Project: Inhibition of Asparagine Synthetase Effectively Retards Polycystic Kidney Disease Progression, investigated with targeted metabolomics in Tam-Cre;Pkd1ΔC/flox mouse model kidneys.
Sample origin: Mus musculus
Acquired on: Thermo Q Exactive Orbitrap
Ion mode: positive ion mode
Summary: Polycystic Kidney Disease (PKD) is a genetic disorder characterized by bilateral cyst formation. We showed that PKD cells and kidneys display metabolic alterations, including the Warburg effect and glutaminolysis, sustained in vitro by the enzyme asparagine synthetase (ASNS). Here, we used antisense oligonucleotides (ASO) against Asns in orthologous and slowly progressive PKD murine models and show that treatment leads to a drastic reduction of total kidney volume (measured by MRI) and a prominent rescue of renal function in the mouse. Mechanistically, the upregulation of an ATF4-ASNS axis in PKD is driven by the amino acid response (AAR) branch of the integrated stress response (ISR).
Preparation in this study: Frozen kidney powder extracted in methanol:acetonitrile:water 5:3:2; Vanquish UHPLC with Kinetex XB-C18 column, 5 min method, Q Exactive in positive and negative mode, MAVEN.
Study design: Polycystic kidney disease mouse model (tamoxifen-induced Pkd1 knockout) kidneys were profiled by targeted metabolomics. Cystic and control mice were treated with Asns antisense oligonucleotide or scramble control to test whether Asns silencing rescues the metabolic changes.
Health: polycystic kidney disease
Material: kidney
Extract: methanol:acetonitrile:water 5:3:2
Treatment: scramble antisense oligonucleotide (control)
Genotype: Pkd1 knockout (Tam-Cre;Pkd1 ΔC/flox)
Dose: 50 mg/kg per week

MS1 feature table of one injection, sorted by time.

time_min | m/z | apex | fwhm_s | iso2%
1.69 | 98.514 | 8.2e4 | 7 | -
1.70 | 111.020 | 1.5e6 | 8 | -
1.70 | 199.988 | 4.2e5 | 45 | -
1.70 | 194.118 | 2.6e5 | 2 | -
1.70 | 184.961 | 9.1e4 | 27 | -
1.70 | 297.144 | 7.8e5 | 2 | -
1.70 | 99.513 | 1.7e6 | 1 | -
1.70 | 158.027 | 1.4e5 | 8 | -
1.71 | 261.798 | 1.4e5 | 1 | -
1.71 | 220.118 | 8.7e5 | 2 | -
1.71 | 204.967 | 1.4e5 | 33 | -
1.71 | 203.139 | 1.3e5 | 2 | -
1.71 | 325.425 | 1.1e5 | 1 | -
1.72 | 357.705 | 4.3e5 | 1 | -
1.72 | 384.115 | 3.7e5 | 1 | -
1.72 | 247.167 | 2.2e5 | 1 | -
1.72 | 441.218 | 1.0e5 | 2 | -
1.72 | 193.131 | 9.8e4 | 1 | -
1.72 | 242.100 | 8.5e4 | 2 | -
1.72 | 365.192 | 7.9e5 | 1 | -
1.72 | 178.123 | 2.0e5 | 1 | -
1.72 | 279.134 | 1.7e5 | 2 | -
1.72 | 318.191 | 1.2e5 | 1 | -
1.72 | 312.130 | 9.7e4 | 1 | -
1.72 | 475.746 | 9.0e4 | 1 | -
1.72 | 233.150 | 8.2e4 | 2 | -
1.72 | 173.078 | 7.8e4 | 2 | -
1.73 | 441.546 | 1.2e5 | 1 | -
1.73 | 319.136 | 3.1e5 | 1 | -
1.73 | 248.095 | 2.0e5 | 1 | -
1.73 | 525.954 | 1.9e5 | 1 | -
1.73 | 243.183 | 1.3e5 | 1 | -
1.74 | 376.124 | 8.4e5 | 1 | -
1.74 | 165.055 | 5.6e5 | 1 | -
1.74 | 359.097 | 4.0e5 | 1 | -
1.74 | 183.065 | 3.4e5 | 1 | -
1.74 | 381.079 | 2.4e5 | 1 | -
1.74 | 413.017 | 1.8e5 | 1 | -
1.74 | 261.650 | 1.7e5 | 1 | -
1.74 | 454.043 | 1.5e5 | 1 | -
1.74 | 360.213 | 9.4e4 | 1 | -
1.74 | 205.097 | 2.0e6 | 1 | -
1.74 | 229.155 | 1.1e6 | 1 | -
1.74 | 364.708 | 4.2e5 | 1 | -
1.74 | 427.722 | 2.8e5 | 1 | -
1.74 | 280.166 | 2.6e5 | 1 | -
1.74 | 243.134 | 2.4e5 | 1 | -
1.74 | 228.069 | 1.5e5 | 1 | -
1.74 | 256.850 | 1.3e5 | 1 | -
1.75 | 710.078 | 8.0e5 | 1 | -
1.75 | 709.935 | 7.8e5 | 1 | -
1.75 | 828.089 | 7.3e5 | 1 | -
1.75 | 382.077 | 6.3e5 | 2 | -
1.75 | 710.221 | 6.2e5 | 1 | -
1.75 | 709.792 | 5.3e5 | 1 | -
1.75 | 827.922 | 4.9e5 | 1 | -
1.75 | 828.424 | 4.0e5 | 1 | -
1.75 | 273.144 | 2.7e5 | 1 | -
1.75 | 362.229 | 2.6e5 | 1 | -
1.75 | 195.123 | 2.4e5 | 1 | -
1.75 | 681.356 | 2.2e5 | 1 | -
1.75 | 794.245 | 2.2e5 | 1 | -
1.75 | 621.193 | 1.9e5 | 1 | -
1.75 | 279.083 | 1.6e5 | 1 | -
1.75 | 311.160 | 1.1e6 | 1 | -
1.75 | 413.141 | 8.7e5 | 1 | -
1.75 | 305.087 | 3.8e5 | 1 | -
1.75 | 215.091 | 2.9e5 | 1 | -
1.75 | 217.104 | 2.6e5 | 1 | -
1.75 | 681.212 | 2.3e5 | 2 | -
1.75 | 255.084 | 1.9e5 | 1 | -
1.75 | 681.070 | 1.9e5 | 1 | -
1.75 | 706.226 | 8.6e4 | 1 | -
1.75 | 485.917 | 8.1e5 | 1 | -
1.75 | 247.129 | 6.4e5 | 2 | -
1.75 | 471.269 | 5.9e5 | 1 | -
1.75 | 149.956 | 4.0e5 | 22 | -
1.75 | 304.175 | 3.5e5 | 1 | -
1.75 | 314.092 | 3.1e5 | 1 | -
1.75 | 230.158 | 2.4e5 | 1 | -
1.75 | 299.094 | 1.4e5 | 1 | -
1.75 | 367.150 | 1.4e5 | 1 | -
1.75 | 253.118 | 1.3e5 | 1 | -
1.75 | 399.176 | 8.8e4 | 1 | -
1.75 | 706.084 | 7.9e4 | 1 | -
1.76 | 261.131 | 1.5e6 | 1 | -
1.76 | 299.161 | 7.1e5 | 1 | -
1.76 | 487.921 | 6.8e5 | 1 | -
1.76 | 256.175 | 6.3e5 | 1 | -
1.76 | 304.150 | 5.4e5 | 1 | -
1.76 | 284.155 | 2.9e5 | 1 | -
1.76 | 218.139 | 2.8e5 | 1 | -
1.76 | 486.585 | 2.4e5 | 1 | -
1.76 | 284.207 | 2.1e5 | 1 | -
1.76 | 295.165 | 1.8e5 | 2 | -
1.76 | 517.476 | 1.6e5 | 1 | -
1.76 | 284.059 | 1.4e5 | 1 | -
1.76 | 234.040 | 1.2e5 | 1 | -
1.76 | 146.118 | 1.0e5 | 1 | -
1.76 | 176.074 | 9.0e5 | 1 | -
